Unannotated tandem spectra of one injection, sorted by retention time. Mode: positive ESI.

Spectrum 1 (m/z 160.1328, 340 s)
strong (>30%): 56.0526 57.0602 69.0712 86.0970
medium (5-30%): 58.0679 70.0669
weak (<5%): 55.0581 56.9443 67.0558

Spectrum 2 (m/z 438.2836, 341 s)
strong (>30%): 86.0970 160.1330
medium (5-30%): 149.0226 201.0480 279.0923

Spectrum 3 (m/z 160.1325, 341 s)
strong (>30%): 69.0726 86.0984
medium (5-30%): 56.0528 57.0607 58.0689
weak (<5%): 56.9448 67.0564 160.1298

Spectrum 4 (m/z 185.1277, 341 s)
strong (>30%): 72.0465 86.0961 112.1102 114.0901 140.1047 169.0748 185.1241
medium (5-30%): 58.0313 85.0379 157.1311

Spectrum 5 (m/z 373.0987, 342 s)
strong (>30%): 73.0491 250.9837 267.0081 268.9953 283.0500 357.0575
medium (5-30%): 224.9337 252.9675 267.9983 357.0729

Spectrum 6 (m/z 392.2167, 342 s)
strong (>30%): 70.0669 149.0243 150.0268 183.1521
medium (5-30%): 86.0969 136.0749 166.9732 211.1462 230.0978 249.1572

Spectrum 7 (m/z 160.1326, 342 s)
strong (>30%): 69.0728 86.0983
medium (5-30%): 56.0528 57.0607 58.0690
weak (<5%): 56.9457

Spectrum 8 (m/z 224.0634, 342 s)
strong (>30%): 192.0003 208.0322
medium (5-30%): 120.0008 137.9671 163.9738 165.9891 176.9790 190.0276 191.0026 207.0275

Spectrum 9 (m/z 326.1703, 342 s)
strong (>30%): 70.0677 72.0836 84.0475 116.0705 183.1117 239.0567 241.0625 285.0453 285.0580
medium (5-30%): 138.0925

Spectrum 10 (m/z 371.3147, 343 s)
strong (>30%): 250.9665 266.9977
medium (5-30%): 73.0489 178.9683 206.9905 222.9316 248.9890 265.0205 281.0526 355.0696

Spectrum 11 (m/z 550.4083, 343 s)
strong (>30%): 160.1336
medium (5-30%): 86.0967
weak (<5%): 221.0863

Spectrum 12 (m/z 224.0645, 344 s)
strong (>30%): 192.0018 208.0342
medium (5-30%): 119.9964 161.9547 163.9676 176.9802 207.0259
weak (<5%): 165.9776 179.9690 191.0028

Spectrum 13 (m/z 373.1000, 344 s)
strong (>30%): 252.9625 267.0014 268.9926 281.0764
medium (5-30%): 73.0482 179.0635 251.9743 253.0827 283.0482 357.0593

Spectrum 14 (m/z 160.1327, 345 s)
strong (>30%): 56.0517 69.0713 86.0958
medium (5-30%): 55.9367 56.9441 57.0599 58.0681 70.0695 72.9410
weak (<5%): 60.9922

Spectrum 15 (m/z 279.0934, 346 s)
strong (>30%): 149.0231
medium (5-30%): 65.0412 121.0284 201.0500 279.0947
weak (<5%): 93.0344

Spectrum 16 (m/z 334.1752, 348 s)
strong (>30%): 70.0676 120.0829 141.1017 166.0879 169.0956 237.1195 334.1716
medium (5-30%): 157.0777 191.1154 253.1020

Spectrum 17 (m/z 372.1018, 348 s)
strong (>30%): 73.0470 251.9698 266.9944 267.9995 356.0828
medium (5-30%): 178.9664 250.9706 268.9861 282.0538 356.0624

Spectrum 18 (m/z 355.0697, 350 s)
strong (>30%): 250.9601 250.9735 266.9943 267.0079 267.0557 355.0680
medium (5-30%): 59.0509 73.0529 155.9750

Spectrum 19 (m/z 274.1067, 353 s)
strong (>30%): 79.0519 201.0421 238.0959
medium (5-30%): 108.0404 108.0557 126.0503 131.0507 155.0738 173.0473 183.0307

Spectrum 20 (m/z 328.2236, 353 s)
strong (>30%): 70.0681 215.1406
medium (5-30%): 86.0979 183.1465 211.1432 328.2276

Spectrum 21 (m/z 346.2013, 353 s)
strong (>30%): 187.1081
medium (5-30%): 72.0842 86.0987 124.0759 127.0870 142.0864 169.0940 186.1251 187.1294 346.1968

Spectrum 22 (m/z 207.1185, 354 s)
strong (>30%): 98.9790 130.9021 164.9793 179.1198 191.0001
medium (5-30%): 82.0652 114.9519 147.9032 151.1198 189.1441

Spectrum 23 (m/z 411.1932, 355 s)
strong (>30%): 184.0892 201.1235 202.1304
medium (5-30%): 86.0994 165.0543 182.0727 183.1063 230.1177 230.1242 249.0721

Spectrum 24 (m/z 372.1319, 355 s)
strong (>30%): 73.0501 249.9891 251.9661 266.9978 267.9957 356.0727
medium (5-30%): 178.9664 223.9354 250.9578 356.0552

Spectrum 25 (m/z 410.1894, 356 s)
strong (>30%): 201.1228
medium (5-30%): 86.0968 136.0769 147.0361 165.0533 182.0827 183.1129 225.8550 229.1160 410.1884

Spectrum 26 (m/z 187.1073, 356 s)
strong (>30%): 55.9368 56.9430 72.9387 100.9266
medium (5-30%): 55.0604 71.9276 97.9672 113.9650 131.0075 158.0847

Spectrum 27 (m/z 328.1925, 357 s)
strong (>30%): 70.0673 215.1383
medium (5-30%): 86.0972 211.1503
weak (<5%): 69.0737 98.0595 183.1479

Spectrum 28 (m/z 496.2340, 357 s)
strong (>30%): 187.1135 188.1054 263.1360 338.1043 412.1613
medium (5-30%): 70.0673 72.0840 310.0961 442.1914 460.1858

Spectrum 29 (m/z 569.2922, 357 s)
strong (>30%): 217.1169 225.1215 353.1809
medium (5-30%): 70.0665 84.0463 101.0679 477.1190 569.2999
weak (<5%): 197.1201 199.0985

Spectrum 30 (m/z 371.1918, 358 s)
strong (>30%): 250.9669 267.0003
medium (5-30%): 73.0472 207.0350 248.9910 265.0263 268.9753 281.0487 355.0540 355.0737

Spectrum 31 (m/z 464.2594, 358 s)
strong (>30%): 251.1339 261.1122 269.1433 380.2156 410.2224
medium (5-30%): 170.0781 188.0964 221.1252 236.0872 249.1170

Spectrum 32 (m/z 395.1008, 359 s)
strong (>30%): 139.9830 240.9907 308.0776 354.0632
medium (5-30%): 86.0953 197.0012 224.9904 225.0027 308.0646 354.0875

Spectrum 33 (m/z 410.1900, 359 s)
strong (>30%): 165.0514 201.1174 201.1288
medium (5-30%): 141.0988 182.0698 182.0831 183.1167 229.1216 238.9189 410.1875

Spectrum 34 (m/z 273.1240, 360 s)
strong (>30%): 181.0768 182.0831 195.0911 255.1121 273.1214
medium (5-30%): 154.0633 206.0825 209.1072 225.0989 237.0998

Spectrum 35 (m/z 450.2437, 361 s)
strong (>30%): 207.1137 366.2012
medium (5-30%): 235.1031 237.1218 255.1297 283.1364 378.2139 396.2068 396.2284 414.2129

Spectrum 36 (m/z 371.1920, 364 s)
strong (>30%): 250.9687 267.0008
medium (5-30%): 73.0488 84.0446 222.9371 240.1038 248.9884 265.0201 281.0503 355.0688

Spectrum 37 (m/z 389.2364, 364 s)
strong (>30%): 72.0829 251.9729 267.9967 356.0753 389.2336
medium (5-30%): 141.0523 208.0333 213.1049 240.1341 302.0918

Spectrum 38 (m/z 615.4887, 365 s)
strong (>30%): 245.1845
medium (5-30%): 86.0995 240.0954
weak (<5%): 212.1057 371.1883

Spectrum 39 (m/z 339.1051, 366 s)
strong (>30%): 70.0688 145.0304 171.0222 177.0569 242.1764
medium (5-30%): 117.0344 131.0048 144.1043 247.0123 298.8006

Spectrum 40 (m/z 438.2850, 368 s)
strong (>30%): 86.0964 160.1331
medium (5-30%): 149.0193 279.0932
weak (<5%): 201.0509

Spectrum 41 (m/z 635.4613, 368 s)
strong (>30%): 86.0989 245.1799 245.1927
medium (5-30%): 132.1003

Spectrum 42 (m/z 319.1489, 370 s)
strong (>30%): 86.0980 158.1168 160.1269
medium (5-30%): 55.9401 158.1302 186.1082 191.0218 201.1250 236.8328
weak (<5%): 126.9449

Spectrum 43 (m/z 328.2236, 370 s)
strong (>30%): 70.0667 229.1555
medium (5-30%): 55.0598 72.0817 169.1307 183.1477 197.1270 328.2236

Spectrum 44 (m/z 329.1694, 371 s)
strong (>30%): 70.0663 71.0693 98.9847 229.1551 230.1534 293.1395
medium (5-30%): 72.0828 86.0982 170.1405 185.1334

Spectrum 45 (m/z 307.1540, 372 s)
strong (>30%): 97.0279 140.9159 170.1078 170.1191 180.0969 198.1104 214.9233 214.9569 226.1072
medium (5-30%): 244.1133

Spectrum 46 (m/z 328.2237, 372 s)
strong (>30%): 70.0669 229.1555
medium (5-30%): 72.0820 169.1333 197.1268
weak (<5%): 98.0593 98.9844 183.1448 211.1415

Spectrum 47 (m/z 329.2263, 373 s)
strong (>30%): 70.0664 98.9847 229.1566 230.1556
medium (5-30%): 166.1167 185.1221 194.1185 198.1328 212.1250 283.1014

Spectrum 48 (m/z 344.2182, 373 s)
strong (>30%): 70.0680 224.1300 245.1522 327.0800
medium (5-30%): 98.9865 148.0945 197.1358
weak (<5%): 72.0815

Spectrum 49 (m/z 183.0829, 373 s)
strong (>30%): 56.9456 97.9703
medium (5-30%): 55.9369 72.9395 77.0411 90.9031 105.0345 115.0504 115.0600 141.9612

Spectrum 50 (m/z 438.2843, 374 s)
strong (>30%): 86.0977 160.1323
medium (5-30%): 149.0257 279.0818 279.1022
weak (<5%): 201.0494

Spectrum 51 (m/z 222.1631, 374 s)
strong (>30%): 87.0468 130.0644 180.9609
medium (5-30%): 77.0407 148.9167
weak (<5%): 72.9421

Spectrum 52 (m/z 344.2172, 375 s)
strong (>30%): 70.0684 98.9881 224.1234 245.1527 327.0679
medium (5-30%): 80.9762 139.0231 148.0942 327.0877 327.0992

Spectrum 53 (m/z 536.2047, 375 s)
strong (>30%): 265.0161 281.0513 326.9610
medium (5-30%): 84.0406 248.9919 341.0391 407.1454 415.0198 483.1623 503.0963

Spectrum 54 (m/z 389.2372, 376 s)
strong (>30%): 86.1000 171.1123 191.0026 267.9916 268.0055 281.0829 356.0634 356.0784
medium (5-30%): 111.0454 299.0844

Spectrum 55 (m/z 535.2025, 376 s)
strong (>30%): 166.0883 192.0696 220.0548 290.1173 328.1431 338.1109 370.1337 391.1554 452.1600 469.1618

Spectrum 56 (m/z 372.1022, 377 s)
strong (>30%): 73.0478 223.0415 249.9913 250.9671 251.9657 265.0253 267.0010 267.9924 282.0482 356.0684

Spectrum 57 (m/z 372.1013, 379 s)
strong (>30%): 73.0497 251.9654 267.0010 267.9993 356.0706
medium (5-30%): 149.0440 222.9330 250.9654 282.0538 326.1398

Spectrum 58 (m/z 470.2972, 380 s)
strong (>30%): 141.1003 169.0957 183.1497 282.1835 381.2490 470.2942
medium (5-30%): 70.0675 86.0981 211.1424 353.2577

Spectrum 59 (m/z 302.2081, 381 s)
strong (>30%): 72.0824 143.1174
medium (5-30%): 55.0569 86.0987 132.1028 171.1125 231.1717

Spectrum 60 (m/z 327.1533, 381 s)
strong (>30%): 98.9847 142.0455 152.0666 168.0540 174.9935 214.0659 226.1013 265.1454
medium (5-30%): 215.0082 215.0272

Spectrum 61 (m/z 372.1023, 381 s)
strong (>30%): 73.0481 251.9700 266.9964 268.0000 356.0805
medium (5-30%): 74.0489 206.9911 208.0014 282.0538 326.1501

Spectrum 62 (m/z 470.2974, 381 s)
strong (>30%): 70.0662 141.1008 169.0961 183.1452 211.1464 282.1818 310.2114 353.2584 381.2497
medium (5-30%): 86.0951

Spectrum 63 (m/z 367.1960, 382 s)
strong (>30%): 155.0468 254.0943 254.1060 326.1436 367.1906
medium (5-30%): 254.1175 349.1901
weak (<5%): 155.0405

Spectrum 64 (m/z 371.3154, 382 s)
strong (>30%): 73.0487 250.9676 266.9997 355.0717
medium (5-30%): 133.0157 149.0455 191.0017 222.9370 248.9863 281.0490

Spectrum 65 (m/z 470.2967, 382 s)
strong (>30%): 141.1024 169.0946 282.1822 381.2483 470.2941
medium (5-30%): 70.0665 183.1504 211.1405 310.2071 353.2534

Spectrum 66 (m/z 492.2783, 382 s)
strong (>30%): 492.2760
medium (5-30%): 322.1678 375.2402 403.2397 421.2436
weak (<5%): 209.0881 276.1728 322.1898

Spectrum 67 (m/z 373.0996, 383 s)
strong (>30%): 73.0476 250.9735 252.9713 267.0001 267.0236 268.9999 283.0434 357.0673
medium (5-30%): 267.9995 282.0471

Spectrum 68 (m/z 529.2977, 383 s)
strong (>30%): 215.1365 302.1700 529.3041
medium (5-30%): 70.0688 157.0945 185.0955 252.1439 315.1577 367.2029 511.2942

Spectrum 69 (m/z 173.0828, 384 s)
strong (>30%): 90.9029 173.0842
medium (5-30%): 55.9336 56.9472 67.9356 71.0607 72.9409 76.0242 131.9220 132.0053

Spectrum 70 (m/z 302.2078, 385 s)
strong (>30%): 72.0833 143.1180 171.1123
medium (5-30%): 53.0430 55.0575 86.0973 132.1082 157.1409 231.1754
weak (<5%): 157.1301

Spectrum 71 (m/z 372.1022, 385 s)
strong (>30%): 250.9684 251.9698 267.9999 356.0637
medium (5-30%): 73.0485 249.9870 266.0128 267.0072 282.0461 356.0850

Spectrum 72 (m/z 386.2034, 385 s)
strong (>30%): 71.0465 86.0963 144.1106 195.0785 214.0636 238.0808 255.0960 273.1085 273.1229
medium (5-30%): 213.0767

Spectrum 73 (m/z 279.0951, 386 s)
strong (>30%): 149.0239
medium (5-30%): 65.0418 121.0298 201.0453 279.0955
weak (<5%): 93.0339

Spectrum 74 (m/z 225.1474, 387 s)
strong (>30%): 192.9971 209.0276
medium (5-30%): 70.0644 75.0293 92.9029 125.0706 134.0186 162.9516 166.9778 181.0990

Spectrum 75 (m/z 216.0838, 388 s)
strong (>30%): 147.0276 216.0826
medium (5-30%): 84.0831 91.0530 134.0164 174.0353 175.0490 201.0649
weak (<5%): 128.0555 175.0362

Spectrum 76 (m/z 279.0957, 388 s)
strong (>30%): 149.0237
medium (5-30%): 121.0296 201.0474 279.0959
weak (<5%): 65.0388 93.0339

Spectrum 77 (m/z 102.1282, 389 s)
strong (>30%): 58.0669 102.1318
medium (5-30%): 55.0532 60.9900

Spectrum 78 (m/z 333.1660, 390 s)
strong (>30%): 86.0986 148.0594 158.1169
medium (5-30%): 84.0478 102.0539 130.0488 188.1512 216.1396 220.1258 220.1374

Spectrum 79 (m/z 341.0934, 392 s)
strong (>30%): 152.0606 165.0729 229.0463
medium (5-30%): 91.0575 181.0639 268.1453

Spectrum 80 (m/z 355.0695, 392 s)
strong (>30%): 152.0331 170.0390 266.9853 267.0058
medium (5-30%): 86.0944 166.0741 181.0981 250.9544 266.9979

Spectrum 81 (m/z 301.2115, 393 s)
strong (>30%): 156.1376 193.0761 283.1014
medium (5-30%): 84.0838 88.0757 140.0483 167.0516 211.0827 237.0988 239.0728

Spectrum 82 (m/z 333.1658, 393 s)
strong (>30%): 86.0976 148.0592 158.1165
medium (5-30%): 69.0701 84.0460 130.0522 186.1114
weak (<5%): 102.0537 190.0671

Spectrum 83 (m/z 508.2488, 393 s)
strong (>30%): 293.0975 424.2120
medium (5-30%): 166.0968 187.1029 214.0683 265.1239 305.1099 323.1283 406.1949 454.2305

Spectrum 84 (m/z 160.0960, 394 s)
strong (>30%): 55.9388 56.9450 72.9405 97.9667
medium (5-30%): 56.9663 71.9295 73.9440 86.0981 100.9305

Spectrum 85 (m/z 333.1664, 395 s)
strong (>30%): 86.0984 148.0612 158.1171
medium (5-30%): 69.0723 84.0460 102.0556 130.0442 130.0533 186.1188
weak (<5%): 261.8948

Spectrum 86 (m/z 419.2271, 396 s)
strong (>30%): 149.0218 215.1385
medium (5-30%): 70.0702 85.1006 175.0883 216.1385 282.9041
weak (<5%): 57.0712

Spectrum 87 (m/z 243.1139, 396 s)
strong (>30%): 181.0731 182.0823 195.0861 207.0959 225.0918 225.1064 243.1106
medium (5-30%): 183.0970 206.0773 207.0822

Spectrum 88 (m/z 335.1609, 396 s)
strong (>30%): 144.0807 174.0736
medium (5-30%): 97.0302 126.0576 149.0213 156.0640
weak (<5%): 158.1015 169.0947 317.1461

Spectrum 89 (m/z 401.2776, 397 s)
strong (>30%): 70.0674 72.0810 86.1041 171.1438 203.1379 215.1520 268.1750 288.2007 309.0430 341.0949

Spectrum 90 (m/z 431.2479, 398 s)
strong (>30%): 86.0975 98.9886 157.1341 185.1273 189.0507 213.1549 219.1302 247.1357
medium (5-30%): 185.1427

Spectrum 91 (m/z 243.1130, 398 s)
strong (>30%): 154.0629 181.0735 182.0813 195.0925 225.1074
medium (5-30%): 84.0424 140.0433 206.0748 206.0886 225.0941

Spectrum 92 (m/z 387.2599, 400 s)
strong (>30%): 72.0824 86.0993 143.1204 185.1680 213.1540 217.1509 217.1590 341.0923 342.0848 369.1674

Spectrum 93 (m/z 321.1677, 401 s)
strong (>30%): 70.0654 71.0704 127.0878 303.1721
medium (5-30%): 128.0930 131.0027 174.0786 244.1565 264.1358 303.1599

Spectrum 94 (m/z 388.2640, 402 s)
strong (>30%): 73.0479 266.9985 355.0662
medium (5-30%): 129.0506 250.9584 250.9733 265.0202 281.0601 355.0826 371.0926

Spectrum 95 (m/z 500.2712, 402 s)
strong (>30%): 215.1367
medium (5-30%): 70.0664 141.0689 159.0769 187.0729 314.2085
weak (<5%): 286.1180

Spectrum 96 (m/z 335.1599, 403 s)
strong (>30%): 144.0815 156.0692 174.0760 317.1544
medium (5-30%): 70.0667 97.0307 138.0508 149.0208 192.0910 264.1434

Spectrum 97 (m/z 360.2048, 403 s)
strong (>30%): 70.0692 86.0991 183.1107 217.1384 229.1193 243.1287 247.1120 273.0286
medium (5-30%): 215.1429 360.2067

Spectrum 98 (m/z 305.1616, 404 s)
strong (>30%): 70.0666 112.0851 262.1623
medium (5-30%): 85.0760

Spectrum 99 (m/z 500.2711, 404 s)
strong (>30%): 215.1402
medium (5-30%): 70.0680 159.0731 187.0676 339.1990
weak (<5%): 141.0703 187.0776 197.1280 231.1143

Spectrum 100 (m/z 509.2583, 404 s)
strong (>30%): 158.0935 168.0885 214.0913 231.1128
medium (5-30%): 144.0818 183.0948 185.0967 196.0782 214.0806 425.2279

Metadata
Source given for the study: vinegar
Acquired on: Agilent 5977B,  TripleTOF5600
Sample: material: commercial vinegar
Project: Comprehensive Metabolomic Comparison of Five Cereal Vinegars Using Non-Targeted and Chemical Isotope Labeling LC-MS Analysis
